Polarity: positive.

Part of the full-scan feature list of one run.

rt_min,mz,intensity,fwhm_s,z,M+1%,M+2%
8.34,229.142,9.3e3,7,-,-,-
8.35,218.148,3.0e3,15,-,-,-
8.35,220.026,4.6e3,2,-,-,-
8.35,247.167,4.5e3,8,1,15,-
8.35,165.112,3.6e3,4,-,-,-
8.35,400.305,3.2e3,4,-,-,-
8.35,833.584,3.0e3,8,-,-,-
8.36,230.138,3.2e3,3,-,-,-
8.37,312.091,5.3e3,4,-,-,-
8.37,341.303,4.4e3,3,-,-,-
8.37,410.300,3.4e3,3,-,-,-
8.37,705.589,6.7e3,9,-,-,-
8.37,515.417,6.2e3,3,-,-,-
8.37,744.586,5.5e3,15,-,-,-
8.37,848.534,4.5e3,23,-,-,-
8.37,400.305,3.1e3,19,-,-,-
8.38,166.104,6.4e3,31,-,-,-
8.39,248.055,4.3e3,16,-,-,-
8.39,633.149,3.5e3,3,1,54,43
8.39,371.100,2.6e3,3,1,35,-
8.39,165.092,7.0e3,3,-,-,-
8.39,446.377,4.8e3,3,1,31,-
8.40,428.360,1.4e4,3,1,40,8
8.40,685.435,9.5e3,13,-,-,-
8.40,468.357,5.6e3,2,1,40,-
8.41,708.502,1.6e4,20,1,42,13
8.41,811.597,4.4e3,14,-,-,-
8.41,607.386,3.0e3,8,-,-,-
8.41,436.315,2.7e3,3,1,28,-
8.41,523.603,4.8e3,4,-,-,-
8.41,686.436,4.2e3,13,1,25,-
8.41,865.524,3.8e3,15,-,-,-
8.42,217.104,7.9e3,19,-,-,-
8.42,158.151,2.9e3,5,-,-,-
8.42,164.120,2.6e3,4,-,-,-
8.43,522.596,1.3e4,4,-,-,-
8.43,889.528,2.6e3,6,-,-,-
8.43,709.511,7.3e3,7,-,-,-
8.43,359.235,6.3e3,3,1,20,-
8.43,541.439,4.0e3,3,1,41,-
8.43,563.417,3.5e3,3,1,35,-
8.44,607.395,2.6e3,4,-,-,-
8.44,261.130,8.1e3,54,-,-,-
8.45,776.586,4.9e3,3,-,-,-
8.45,561.415,2.8e3,20,-,-,-
8.46,709.506,5.6e3,6,-,-,-
8.46,516.384,2.8e3,16,-,-,-
8.47,229.139,9.3e3,12,-,-,-
8.47,737.515,4.7e3,3,1,50,-
8.47,137.106,4.0e3,17,-,-,-
8.47,235.040,2.6e3,6,-,-,-
8.48,688.535,1.7e4,4,1,41,11
8.48,693.488,8.4e3,4,1,41,13
8.48,567.380,3.7e3,3,-,-,-
8.48,166.106,6.0e3,2,-,-,-
8.49,220.026,4.9e3,5,-,-,-
8.49,638.604,2.7e3,4,1,49,-
8.50,649.463,1.4e4,4,1,35,9
8.51,312.327,1.2e4,2,-,-,-
8.51,280.096,1.1e4,2,-,-,-
8.51,393.209,7.8e3,2,-,-,-
8.51,285.297,4.0e3,1,-,-,-
8.51,225.196,4.0e3,3,-,-,-
8.51,132.053,3.7e3,1,-,-,-
8.51,478.327,2.7e3,1,-,-,-
8.51,247.167,4.4e3,4,-,-,-
8.51,758.849,4.2e3,21,-,-,-
8.51,628.515,3.4e3,4,1,41,-
8.52,556.456,1.6e4,4,1,34,8
8.52,512.427,5.8e3,4,1,36,-
8.52,584.485,4.8e3,4,1,36,-
8.52,796.518,4.4e3,13,-,-,-
8.52,540.461,3.8e3,5,1,34,-
8.52,473.361,7.0e3,5,1,33,-
8.53,472.364,3.5e3,7,-,-,-
8.54,149.082,5.2e3,52,-,-,-
8.56,261.133,7.0e3,2,-,-,-
8.56,166.107,6.0e3,3,-,-,-
8.56,235.043,3.0e3,21,-,-,-
8.56,136.021,6.2e3,97,-,-,-
8.58,383.204,3.3e3,24,-,-,-
8.58,383.200,3.3e3,3,-,-,-
8.59,149.023,1.2e4,4,-,-,-
8.59,429.239,4.8e3,3,1,32,20
8.59,121.028,3.0e3,4,-,-,-
8.59,413.474,1.3e4,2,-,-,-
8.59,427.303,3.9e3,12,-,-,-
8.59,167.033,3.4e3,4,-,-,-
8.60,166.104,6.4e3,21,-,-,-
8.60,354.288,4.7e3,2,-,-,-
8.60,218.151,2.9e3,4,-,-,-
8.61,810.598,7.5e3,6,-,-,-
8.62,248.055,4.5e3,13,-,-,-
8.63,230.141,2.8e3,4,-,-,-
8.64,669.415,3.5e3,15,1,37,-
8.64,810.589,7.1e3,8,-,-,-
8.64,248.059,4.9e3,3,-,-,-
8.64,354.282,4.5e3,16,-,-,-
8.64,582.370,3.4e3,12,-,-,-
8.65,550.627,8.0e3,5,1,42,10
8.65,450.289,4.1e3,15,-,-,-
8.65,788.605,3.8e3,7,-,-,-
8.65,158.154,3.0e3,44,-,-,-
8.66,220.023,5.6e3,5,-,-,-
8.66,481.285,2.7e3,3,-,-,-
8.66,459.301,6.5e3,3,1,33,13
8.66,504.360,3.1e3,3,-,-,-
8.67,248.055,4.6e3,6,-,-,-
8.67,403.240,3.0e3,3,-,-,-
8.67,359.243,5.4e3,7,-,-,-
8.67,489.358,3.1e3,13,-,-,-
8.68,766.568,2.8e3,7,-,-,-
8.68,139.096,2.6e3,27,-,-,-
8.69,229.139,6.9e3,4,-,-,-
8.69,247.163,2.7e3,2,-,-,-
8.70,229.142,7.0e3,6,-,-,-
8.71,359.237,5.0e3,2,-,-,-
8.73,732.548,3.3e3,6,-,-,-
8.74,247.167,2.6e3,4,-,-,-
8.74,220.026,5.6e3,6,-,-,-
8.74,163.097,2.8e3,6,-,-,-
8.75,321.313,9.7e3,3,1,24,-
8.75,279.092,1.0e4,9,1,18,-
8.76,261.130,6.5e3,4,-,-,-
8.76,577.418,2.8e3,3,-,-,-
8.77,229.139,6.7e3,8,-,-,-
8.77,220.023,5.5e3,5,-,-,-
8.77,217.104,6.4e3,3,-,-,-
8.77,359.238,4.1e3,8,-,-,-
8.80,248.055,4.3e3,7,-,-,-
8.81,150.102,4.5e3,24,-,-,-
8.82,576.415,7.1e3,3,-,-,-
8.83,236.070,3.6e3,8,-,-,-
8.83,312.324,1.0e4,4,-,-,-
8.83,165.111,2.9e3,12,-,-,-
8.86,166.101,5.0e3,6,-,-,-
8.86,560.499,4.6e3,7,-,-,-
8.87,441.297,3.6e3,8,1,34,-
8.87,520.509,1.1e4,8,1,39,8
8.87,235.043,2.7e3,17,-,-,-
8.91,166.106,5.3e3,6,-,-,-
8.91,809.576,3.0e3,3,-,-,-
8.92,220.026,5.6e3,5,-,-,-
8.93,279.092,7.0e3,3,-,-,-
8.93,248.055,3.7e3,4,-,-,-
8.98,236.070,3.0e3,1,-,-,-
9.00,312.323,7.9e3,1,1,4,-
9.00,310.309,6.0e3,2,-,-,-
9.00,140.998,4.4e3,12,-,-,-
9.00,403.236,2.8e3,2,-,-,-
9.00,179.062,2.7e3,2,-,-,-
9.00,122.096,2.7e3,13,-,-,-
9.01,359.235,4.0e3,4,-,-,-
9.01,236.073,3.2e3,2,-,-,-
9.02,217.104,5.7e3,7,-,-,-
9.03,229.142,5.1e3,3,-,-,-
9.04,806.558,5.3e3,5,-,-,-
9.05,150.104,3.6e3,10,-,-,-
9.06,220.023,5.2e3,4,-,-,-
9.08,229.139,5.8e3,14,-,-,-
9.08,217.104,5.6e3,3,-,-,-
9.10,532.390,4.3e3,2,-,-,-
9.10,248.055,3.5e3,4,-,-,-
9.10,787.599,2.7e3,38,-,-,-
9.12,806.563,5.2e3,32,-,-,-
9.12,220.026,5.3e3,10,-,-,-
9.16,248.052,3.7e3,3,-,-,-
9.20,236.070,3.1e3,7,-,-,-
9.21,150.101,3.7e3,3,-,-,-
9.21,248.059,3.3e3,4,-,-,-
9.24,236.073,3.5e3,10,-,-,-
9.24,166.105,5.4e3,15,-,-,-
9.25,248.055,3.4e3,7,-,-,-
9.27,165.112,2.8e3,18,-,-,-
9.28,229.142,5.5e3,3,-,-,-
9.30,620.442,2.9e3,3,-,-,-
9.31,761.582,4.7e3,14,-,-,-
9.31,236.073,3.1e3,2,-,-,-
9.35,808.584,3.6e3,8,-,-,-
9.35,236.070,3.6e3,7,-,-,-
9.36,165.111,2.7e3,4,-,-,-
9.42,248.055,3.3e3,3,-,-,-
9.43,102.091,3.7e3,39,-,-,-
9.44,429.368,3.4e3,4,-,-,-
9.44,220.026,5.4e3,5,-,-,-
9.45,166.105,6.0e3,11,-,-,-
9.45,429.374,3.7e3,2,-,-,-
9.47,248.059,3.2e3,3,-,-,-
9.50,338.344,1.4e4,2,-,-,-
9.50,312.327,1.3e4,3,-,-,-
9.50,140.999,8.5e3,1,-,-,-
9.50,280.096,7.8e3,2,-,-,-
9.50,167.993,7.5e3,2,-,-,-
9.50,382.315,5.0e3,2,-,-,-
9.51,188.958,3.2e3,69,-,-,-
9.51,783.575,3.1e3,4,-,-,-
9.52,359.240,5.1e3,43,-,-,-
9.52,236.070,4.9e3,17,-,-,-
9.52,357.137,3.4e3,56,1,25,-
9.52,229.139,8.2e3,3,-,-,-
9.52,532.383,5.4e3,50,1,36,-
9.52,406.264,2.5e3,27,-,-,-
9.53,248.055,3.5e3,3,-,-,-
9.53,625.394,3.2e3,3,-,-,-
9.53,785.584,3.1e3,16,-,-,-
9.53,761.584,4.2e3,11,-,-,-
9.54,620.435,3.4e3,57,1,38,-
9.54,494.316,3.0e3,21,-,-,-
9.54,190.957,2.9e3,69,-,-,-
9.55,261.130,8.9e3,16,-,-,-
9.55,149.081,4.7e3,3,-,-,-
9.55,349.185,2.7e3,4,-,-,-
9.56,230.141,2.7e3,3,-,-,-
9.56,248.055,3.3e3,3,-,-,-
9.57,220.023,5.4e3,8,-,-,-
9.59,625.396,3.2e3,4,-,-,-
9.64,248.055,3.3e3,4,1,21,-
9.64,230.141,2.9e3,5,-,-,-
9.66,279.092,9.8e3,19,-,-,-
9.70,349.179,2.6e3,16,-,-,-
9.70,625.388,3.2e3,18,-,-,-
9.71,761.595,2.9e3,5,-,-,-
9.73,810.597,3.3e3,6,-,-,-
9.73,808.577,3.8e3,6,-,-,-
9.73,429.370,3.5e3,6,-,-,-
9.74,761.582,3.0e3,7,-,-,-
9.75,248.055,3.4e3,4,-,-,-
9.77,759.564,5.9e3,3,-,-,-
9.78,229.139,7.3e3,2,-,-,-
9.79,808.583,3.3e3,7,-,-,-
9.79,806.563,3.7e3,10,-,-,-
9.79,139.097,2.8e3,23,-,-,-
9.82,248.055,3.5e3,7,-,-,-
9.82,808.577,3.4e3,13,-,-,-
9.84,806.570,3.6e3,3,-,-,-
9.84,190.107,2.7e3,19,-,-,-
9.86,810.588,3.3e3,8,-,-,-
9.86,761.589,2.6e3,5,-,-,-
9.88,416.362,5.0e3,5,1,28,-
9.90,357.140,3.1e3,3,-,-,-
9.91,218.151,2.6e3,3,-,-,-
9.92,230.141,2.7e3,11,-,-,-
9.93,236.073,4.8e3,3,-,-,-
9.93,532.387,4.7e3,3,-,-,-
9.94,279.096,8.7e3,3,-,-,-
9.98,247.167,2.8e3,4,-,-,-
10.00,332.331,1.7e4,3,-,-,-
10.00,312.328,1.5e4,2,-,-,-
10.00,338.341,1.2e4,2,-,-,-
10.00,310.312,1.2e4,3,-,-,-
10.00,141.000,8.9e3,1,-,-,-
10.00,393.211,8.8e3,3,-,-,-
10.00,167.993,7.6e3,2,-,-,-
10.00,316.929,7.0e3,3,-,-,-
10.00,340.300,3.9e3,2,-,-,-
10.00,177.110,3.6e3,4,-,-,-
10.01,236.070,6.4e3,24,-,-,-
10.01,760.579,6.2e3,20,-,-,-
10.01,786.596,3.4e3,24,1,39,-
10.01,190.109,2.6e3,5,-,-,-
10.01,176.117,2.6e3,15,-,-,-
10.01,149.082,5.2e3,110,-,-,-
10.01,641.509,4.0e3,6,1,42,19
10.01,158.027,3.9e3,34,-,-,-
10.01,625.390,3.6e3,20,-,-,-
10.03,532.383,6.4e3,21,1,35,-
10.03,245.099,2.6e3,1,-,-,-
10.04,759.563,4.3e3,3,-,-,-
10.05,538.341,2.7e3,20,-,-,-
10.06,806.561,3.9e3,26,-,-,-
10.07,136.021,5.6e3,43,-,-,-
10.07,488.356,5.1e3,76,-,-,-
10.07,218.148,2.6e3,4,-,-,-
10.07,247.163,3.3e3,5,-,-,-
10.07,385.347,2.7e3,5,1,32,-
10.09,230.141,2.6e3,4,-,-,-
10.09,220.026,5.5e3,8,-,-,-
10.10,248.055,3.6e3,10,-,-,-
10.12,229.141,9.8e3,15,-,-,-
10.12,220.023,5.6e3,10,-,-,-
10.14,558.484,8.4e3,5,1,37,-
10.14,518.492,5.2e3,5,1,38,-
10.14,235.043,2.7e3,3,-,-,-
10.14,230.141,2.8e3,2,-,-,-
10.15,492.475,3.9e3,5,-,-,-
10.15,245.099,2.9e3,8,-,-,-
10.18,218.151,3.3e3,4,-,-,-
10.18,248.059,3.6e3,5,-,-,-
10.19,248.055,3.5e3,6,-,-,-
10.19,357.136,3.5e3,21,-,-,-
10.19,123.092,1.4e4,146,-,-,-
10.19,445.366,2.5e3,5,1,32,-
10.20,247.163,3.6e3,5,-,-,-
10.20,177.113,2.7e3,18,-,-,-
10.22,220.026,5.4e3,9,-,-,-
10.22,810.595,3.9e3,30,1,45,-
10.22,444.333,3.2e3,7,-,-,-
10.22,245.099,2.6e3,4,-,-,-
10.23,137.107,4.5e3,98,-,-,-
10.23,139.097,3.0e3,16,-,-,-
10.23,760.589,5.5e3,5,-,-,-
10.23,190.105,3.0e3,5,-,-,-
10.24,247.167,3.6e3,11,-,-,-
10.25,230.141,2.8e3,4,-,-,-
10.26,761.586,2.6e3,3,-,-,-
10.27,226.952,5.0e3,19,-,-,-
10.28,229.139,8.2e3,2,-,-,-
10.35,218.148,2.9e3,2,-,-,-
10.36,229.139,7.7e3,3,-,-,-
10.37,248.052,2.8e3,3,-,-,-
10.39,247.163,3.6e3,3,-,-,-
10.39,218.151,3.1e3,2,-,-,-
10.39,806.566,2.7e3,7,1,51,-
10.40,761.581,2.7e3,15,-,-,-
10.41,229.142,8.4e3,5,-,-,-
10.42,230.141,2.7e3,3,-,-,-
10.43,218.148,3.2e3,3,-,-,-
10.45,220.023,5.8e3,8,-,-,-
10.45,248.055,3.3e3,1,-,-,-
10.49,137.107,4.8e3,17,-,-,-
10.49,164.118,4.5e3,15,-,-,-
10.49,152.117,3.8e3,54,-,-,-
10.49,175.096,2.6e3,31,-,-,-
10.50,369.352,1.2e4,1,-,-,-
10.50,338.341,9.0e3,2,1,26,-
10.50,316.931,7.1e3,3,-,-,-
10.50,167.993,5.6e3,1,-,-,-
10.50,166.989,4.1e3,2,-,-,-
10.50,382.324,3.6e3,2,-,-,-
10.51,138.102,1.4e4,9,-,-,-
10.51,150.102,9.5e3,7,-,-,-
10.51,231.135,3.3e3,2,-,-,-
10.51,151.098,3.1e3,3,-,-,-
10.51,109.075,9.2e3,90,-,-,-
10.51,158.026,3.6e3,9,-,-,-
10.51,190.112,3.3e3,2,-,-,-
10.51,174.100,2.8e3,9,-,-,-
10.52,133.074,2.9e3,18,-,-,-
10.52,97.076,1.4e4,4,-,-,-
10.53,149.082,5.6e3,9,-,-,-
10.53,199.187,4.7e3,34,-,-,-
10.53,126.066,2.8e3,60,-,-,-
10.53,139.097,3.5e3,15,-,-,-
10.53,152.084,2.8e3,2,-,-,-
10.56,185.114,1.2e4,17,1,8,-
10.56,444.330,3.1e3,15,-,-,-
10.56,488.356,5.8e3,6,1,28,-
10.57,301.075,7.0e3,3,-,-,-
10.57,437.193,4.7e3,3,-,-,-
10.57,316.931,4.5e3,3,-,-,-
10.57,337.104,3.8e3,3,-,-,-
10.58,145.263,1.6e4,1,-,-,-
10.58,149.931,1.4e4,2,-,-,-
10.58,121.966,1.4e4,2,-,-,-
10.58,123.964,6.8e3,2,-,-,-
10.58,326.876,6.8e3,3,1,14,-
10.58,254.138,5.7e3,1,-,-,-
10.58,204.122,5.4e3,6,-,-,-
10.58,177.114,4.8e3,6,-,-,-
10.58,62.931,4.8e3,2,-,-,-
10.58,318.926,3.1e3,2,-,-,-
10.58,428.334,2.7e3,4,-,-,-
10.58,188.958,2.7e3,2,-,-,-
10.58,236.070,1.7e4,3,-,-,-
10.58,148.087,1.5e4,3,-,-,-
10.58,713.441,1.2e4,2,-,-,-
10.58,532.382,9.6e3,5,-,-,-
10.58,189.114,9.0e3,5,-,-,-
10.58,447.902,7.4e3,2,-,-,-
10.58,191.129,6.0e3,2,-,-,-
10.58,162.102,6.0e3,15,-,-,-
10.58,100.112,5.7e3,6,-,-,-
10.58,561.411,4.2e3,2,-,-,-
10.58,377.176,3.5e3,3,-,-,-
10.58,420.882,3.5e3,2,-,-,-
10.58,175.098,3.3e3,5,-,-,-
10.58,295.165,3.2e3,2,-,-,-
10.58,515.887,3.1e3,2,-,-,-
10.59,576.410,1.3e4,3,-,-,-
10.59,620.436,1.0e4,3,1,25,-
10.59,110.071,8.7e3,82,-,-,-
10.59,664.464,6.7e3,3,-,-,-
10.59,206.139,5.9e3,2,-,-,-
10.59,207.125,5.2e3,2,-,-,-
10.59,213.113,4.7e3,2,-,-,-
10.59,437.235,1.7e4,1,-,-,-
10.59,741.531,1.3e4,2,-,-,-
10.59,749.511,1.1e4,2,-,-,-
10.60,856.572,1.6e4,2,1,55,-
10.60,828.533,1.4e4,2,1,51,-
10.60,783.070,1.4e4,2,-,-,-
10.60,747.484,1.0e4,2,-,-,-
10.60,866.511,7.2e3,2,-,-,-
10.60,458.855,1.8e4,1,-,-,-
10.60,769.603,1.7e4,1,-,-,-
10.60,385.902,1.6e4,1,-,-,-
10.60,455.755,1.6e4,2,-,-,-
10.60,360.222,1.5e4,2,-,-,-
10.60,764.053,1.5e4,1,-,-,-
10.60,776.552,1.5e4,2,-,-,-
